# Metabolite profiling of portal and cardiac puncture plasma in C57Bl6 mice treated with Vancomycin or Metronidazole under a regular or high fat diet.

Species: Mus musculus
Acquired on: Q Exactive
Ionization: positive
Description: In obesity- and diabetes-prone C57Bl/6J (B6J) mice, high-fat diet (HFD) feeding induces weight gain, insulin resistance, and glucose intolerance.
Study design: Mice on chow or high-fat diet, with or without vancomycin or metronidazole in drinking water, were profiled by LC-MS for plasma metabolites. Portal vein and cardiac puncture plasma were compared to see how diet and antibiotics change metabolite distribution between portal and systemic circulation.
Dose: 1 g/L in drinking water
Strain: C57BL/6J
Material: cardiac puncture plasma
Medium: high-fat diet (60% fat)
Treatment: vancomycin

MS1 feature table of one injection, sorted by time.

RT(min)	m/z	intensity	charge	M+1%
9.45	483.631	2.5e5	-	-
9.46	130.085	2.7e5	-	-
9.47	116.070	1.0e6	-	-
9.47	89.107	1.7e6	1	4
9.47	72.080	1.1e6	1	6
9.47	75.099	4.7e5	-	-
9.48	75.099	4.5e5	-	-
9.50	118.085	1.4e6	-	-
9.51	102.127	2.7e6	-	-
9.51	116.070	1.7e6	-	-
9.51	221.148	3.6e5	1	12
9.51	115.086	6.0e5	1	5
9.52	129.101	1.3e6	-	-
9.52	147.105	6.7e5	-	-
9.52	694.917	2.0e5	-	-
9.53	191.075	6.1e5	-	-
9.53	129.101	1.9e6	1	8
9.53	498.641	2.7e5	3	53
9.53	738.441	2.5e5	2	71
9.54	84.080	2.2e6	1	5
9.54	131.089	2.0e6	1	3
9.54	118.085	1.3e6	-	-
9.54	185.068	4.5e5	-	-
9.55	132.076	5.3e5	-	-
9.55	498.307	3.5e5	-	-
9.55	128.070	1.8e5	-	-
9.55	231.063	4.6e5	-	-
9.56	170.091	5.6e5	1	13
9.56	204.133	8.1e5	1	14
9.57	226.115	3.7e5	-	-
9.59	118.085	1.1e6	-	-
9.60	246.154	3.9e5	1	12
9.61	109.075	2.6e5	-	-
9.62	163.132	7.3e5	-	-
9.65	127.105	1.3e6	1	3
9.65	513.317	2.5e5	3	51
9.65	109.075	8.1e5	1	7
9.65	127.099	2.5e5	1	4
9.66	118.085	6.0e5	-	-
9.67	191.138	1.9e5	-	-
9.68	512.982	3.1e5	-	-
9.68	84.959	3.1e5	-	-
9.69	144.101	8.1e5	1	9
9.69	75.099	4.4e5	-	-
9.69	122.070	1.2e6	1	6
9.69	188.127	1.0e6	-	-
9.70	118.085	5.6e5	-	-
9.70	144.047	2.7e5	-	-
9.74	167.012	1.6e6	-	-
9.74	75.099	4.7e5	-	-
9.74	240.179	2.5e5	-	-
9.79	527.992	1.8e5	3	52
9.79	102.127	2.5e6	-	-
9.80	174.159	3.5e5	1	12
9.81	527.658	2.5e5	-	-
9.82	413.128	2.3e5	1	17
9.84	130.086	2.8e5	-	-
9.84	148.042	2.4e5	-	-
9.85	75.099	4.7e5	-	-
9.86	102.127	2.6e6	-	-
9.86	163.132	7.0e5	-	-
9.88	100.075	2.3e5	1	4
9.93	227.112	7.3e5	1	11
9.95	241.153	9.3e5	1	12
9.97	128.070	1.7e5	-	-
9.98	141.958	7.1e5	-	-
10.05	102.127	2.5e6	-	-
10.06	84.959	2.5e5	-	-
10.07	102.127	2.5e6	-	-
10.07	124.086	1.8e5	-	-
10.11	143.996	3.3e5	-	-
10.12	161.127	3.8e5	1	9
10.14	75.099	4.7e5	-	-
10.16	79.021	2.6e6	-	-
10.16	75.099	4.6e5	-	-
10.19	357.210	2.7e5	1	19
10.20	102.127	2.5e6	-	-
10.20	143.996	3.4e5	-	-
10.22	79.021	2.7e6	-	-
10.22	102.127	2.4e6	-	-
10.22	231.169	1.7e5	1	11
10.22	355.152	1.7e5	1	15
10.26	102.127	2.4e6	-	-
10.26	75.099	4.5e5	-	-
10.28	79.021	2.7e6	-	-
10.29	75.099	4.2e5	-	-
10.29	177.122	1.8e5	1	11
10.31	75.099	4.7e5	-	-
10.33	188.114	2.4e5	-	-
10.35	102.127	2.4e6	-	-
10.36	113.107	3.5e5	-	-
10.40	113.107	5.5e5	-	-
10.41	102.127	2.5e6	-	-
10.41	171.148	5.6e5	-	-
10.42	113.107	4.6e5	-	-
10.42	128.070	1.7e5	-	-
10.42	146.979	4.0e5	-	-
10.45	102.127	2.5e6	-	-
10.45	79.021	2.8e6	-	-
10.47	102.127	2.4e6	-	-
10.50	75.099	4.8e5	1	2
10.50	144.981	6.6e5	1	7
10.51	75.099	4.0e5	-	-
10.52	102.127	2.4e6	-	-
10.52	141.958	7.7e5	-	-
10.52	146.979	4.2e5	1	5
10.53	182.984	1.7e6	-	-
10.54	128.070	1.7e5	-	-
10.55	102.127	2.5e6	-	-
10.55	79.021	2.7e6	-	-
10.60	104.106	4.1e5	-	-
10.60	260.112	1.9e5	1	12
10.61	280.090	2.1e6	1	9
10.62	259.111	1.2e6	-	-
10.63	121.068	5.2e5	-	-
10.64	141.958	8.1e5	-	-
10.66	102.127	2.5e6	1	7
10.68	79.021	2.7e6	-	-
10.68	128.070	1.8e5	-	-
10.68	260.195	2.7e5	-	-
10.70	102.127	2.4e6	-	-
10.72	75.099	4.8e5	-	-
10.72	143.996	3.1e5	-	-
10.79	128.070	1.7e5	-	-
10.83	102.127	2.4e6	-	-
10.89	126.054	1.8e5	-	-
10.91	79.021	2.5e6	-	-
10.92	102.127	2.4e6	-	-
10.92	144.981	6.7e5	-	-
10.92	128.070	1.7e5	-	-
10.94	246.179	1.6e6	1	12
10.94	79.021	2.5e6	-	-
10.94	123.593	4.7e5	-	-
10.94	146.979	4.6e5	-	-
10.95	146.979	4.6e5	-	-
10.96	171.148	5.4e5	-	-
10.97	102.127	2.5e6	-	-
10.97	144.981	7.0e5	-	-
10.99	75.099	4.5e5	-	-
10.99	205.153	3.9e5	-	-
11.01	128.070	1.7e5	-	-
11.03	79.021	2.7e6	-	-
11.07	79.021	2.7e6	-	-
11.07	141.958	7.6e5	1	3
11.10	242.640	2.0e6	2	25
11.10	163.132	6.7e5	-	-
11.11	125.985	8.6e5	-	-
11.15	128.070	1.7e5	-	-
11.16	79.021	2.8e6	-	-
11.18	75.099	4.2e5	-	-
11.18	102.127	2.4e6	-	-
11.18	167.012	8.7e5	-	-
11.23	129.101	1.3e6	-	-
11.24	102.127	2.3e6	-	-
11.25	129.101	1.8e6	-	-
11.26	129.101	2.2e6	1	7
11.28	184.072	1.1e6	-	-
11.33	118.064	1.9e5	-	-
11.34	125.985	9.4e5	-	-
11.34	163.132	7.0e5	-	-
11.34	130.085	3.8e5	-	-
11.35	128.070	1.7e5	-	-
11.35	102.127	2.5e6	-	-
11.35	214.646	6.1e5	2	19
11.35	122.546	2.3e5	-	-
11.35	126.054	2.2e5	-	-
11.35	110.019	2.0e5	-	-
11.35	111.038	1.7e5	-	-
11.37	79.021	2.8e6	-	-
11.37	171.185	3.6e5	-	-
11.37	129.101	3.2e5	-	-
11.39	102.127	2.5e6	-	-
11.39	125.985	8.9e5	-	-
11.41	79.021	2.8e6	-	-
11.42	75.100	3.6e5	-	-
11.45	102.127	2.3e6	-	-
11.45	75.099	4.7e5	-	-
11.45	79.021	2.6e6	-	-
11.45	128.070	1.8e5	-	-
11.47	75.099	4.0e5	-	-
11.49	79.021	2.4e6	-	-
11.50	75.099	4.2e5	-	-
11.51	79.021	2.6e6	-	-
11.51	102.127	2.3e6	-	-
11.51	75.099	3.8e5	-	-
11.54	357.247	9.8e5	1	17
11.54	163.132	6.7e5	-	-
11.55	79.021	2.5e6	-	-
11.58	75.099	4.3e5	-	-
11.58	163.132	6.6e5	-	-
11.58	128.070	1.7e5	-	-
11.60	75.099	4.0e5	-	-
11.61	102.127	2.3e6	-	-
11.61	128.070	1.8e5	-	-
11.64	126.054	2.1e5	-	-
11.65	102.127	2.4e6	-	-
11.68	128.070	1.7e5	1	9
11.69	79.021	2.5e6	-	-
11.72	171.148	5.3e5	-	-
11.73	79.021	2.8e6	-	-
